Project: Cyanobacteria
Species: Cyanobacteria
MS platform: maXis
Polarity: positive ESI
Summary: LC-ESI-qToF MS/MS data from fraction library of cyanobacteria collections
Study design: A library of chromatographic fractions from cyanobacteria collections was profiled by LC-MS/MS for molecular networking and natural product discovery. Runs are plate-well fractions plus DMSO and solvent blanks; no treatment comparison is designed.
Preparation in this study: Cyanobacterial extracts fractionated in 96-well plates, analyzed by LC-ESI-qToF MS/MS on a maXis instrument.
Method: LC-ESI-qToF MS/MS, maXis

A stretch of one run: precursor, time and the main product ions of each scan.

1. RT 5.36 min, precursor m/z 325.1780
    (325.176) 999
    (295.144) 121
    (313.159) 85
    (267.149) 84
    (121.009) 73
    (204.079) 68
    (280.125) 68
    (283.181) 66
    (261.018) 64
    (285.275) 64
    (109.102) 63
    (117.066) 63
    (279.156) 59
    (319.139) 59

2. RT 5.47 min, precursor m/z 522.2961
    (522.296) 999
    (520.241) 128
    (504.283) 45
    (506.280) 23
    (505.287) 11
    (498.486) 10
    (507.496) 9
    (442.292) 8
    (486.321) 8
    (489.475) 7
    (468.308) 7
    (312.120) 6
    (480.479) 6
    (487.328) 6

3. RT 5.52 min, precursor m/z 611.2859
    (611.285) 999
    (567.296) 288
    (538.255) 270
    (465.226) 141
    (565.280) 116
    (494.264) 107
    (539.256) 107
    (568.301) 90
    (479.246) 81
    (507.277) 74
    (566.290) 65
    (540.263) 60
    (355.152) 57
    (451.212) 57

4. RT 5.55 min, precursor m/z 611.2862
    (611.287) 999
    (568.298) 137
    (538.256) 134
    (567.292) 94
    (465.224) 81
    (466.233) 62
    (494.262) 57
    (539.256) 47
    (495.264) 47
    (580.263) 43
    (421.234) 39
    (479.231) 37
    (452.211) 35
    (565.275) 35

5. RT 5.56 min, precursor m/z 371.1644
    (371.162) 999
    (301.177) 254
    (140.048) 248
    (313.169) 242
    (169.199) 224
    (314.163) 191
    (166.074) 182
    (345.205) 168
    (341.954) 165
    (257.014) 161
    (344.362) 161
    (225.158) 155
    (342.219) 155
    (162.132) 153

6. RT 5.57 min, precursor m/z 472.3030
    (472.304) 999
    (438.238) 494
    (439.253) 268
    (442.189) 140
    (424.178) 138
    (173.060) 131
    (470.270) 125
    (470.207) 120
    (412.253) 116
    (400.963) 110
    (441.247) 107
    (447.255) 107
    (237.161) 99
    (428.234) 99

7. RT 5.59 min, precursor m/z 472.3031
    (472.302) 999
    (438.239) 211
    (470.278) 125
    (173.055) 93
    (441.242) 81
    (232.071) 73
    (440.239) 69
    (439.244) 60
    (411.206) 41
    (470.204) 41
    (428.276) 38
    (329.131) 37
    (469.291) 37
    (451.118) 36

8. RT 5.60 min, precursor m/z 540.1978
    (538.199) 999
    (540.197) 608
    (537.341) 191
    (538.267) 105
    (507.499) 99
    (498.482) 76
    (538.341) 74
    (451.495) 57
    (502.211) 44
    (536.285) 41
    (331.980) 35
    (480.990) 35
    (489.667) 33
    (213.063) 32

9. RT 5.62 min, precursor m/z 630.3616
    (630.360) 999
    (470.287) 87
    (371.161) 68
    (471.290) 44
    (424.278) 37
    (425.275) 35
    (442.293) 35
    (372.157) 35
    (426.304) 33
    (454.286) 30
    (278.208) 26
    (313.162) 26
    (440.294) 26
    (215.070) 25

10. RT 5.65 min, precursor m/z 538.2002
    (538.198) 999
    (536.256) 37
    (279.187) 34
    (536.696) 30
    (536.184) 28
    (424.243) 25
    (507.497) 24
    (262.991) 21
    (498.492) 19
    (535.239) 19
    (511.329) 18
    (458.142) 18
    (502.219) 18
    (177.100) 17

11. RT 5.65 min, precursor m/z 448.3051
    (418.294) 999
    (416.278) 501
    (212.132) 405
    (195.101) 385
    (400.276) 362
    (323.663) 359
    (159.083) 329
    (398.265) 315
    (147.081) 299
    (164.104) 295
    (419.293) 295
    (194.118) 272
    (401.277) 249
    (419.175) 236

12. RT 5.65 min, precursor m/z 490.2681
    (490.267) 999
    (383.154) 186
    (455.305) 164
    (419.174) 127
    (365.172) 122
    (384.152) 93
    (454.289) 89
    (437.185) 83
    (442.188) 78
    (236.013) 76
    (177.026) 71
    (391.183) 66
    (461.342) 66
    (392.207) 65
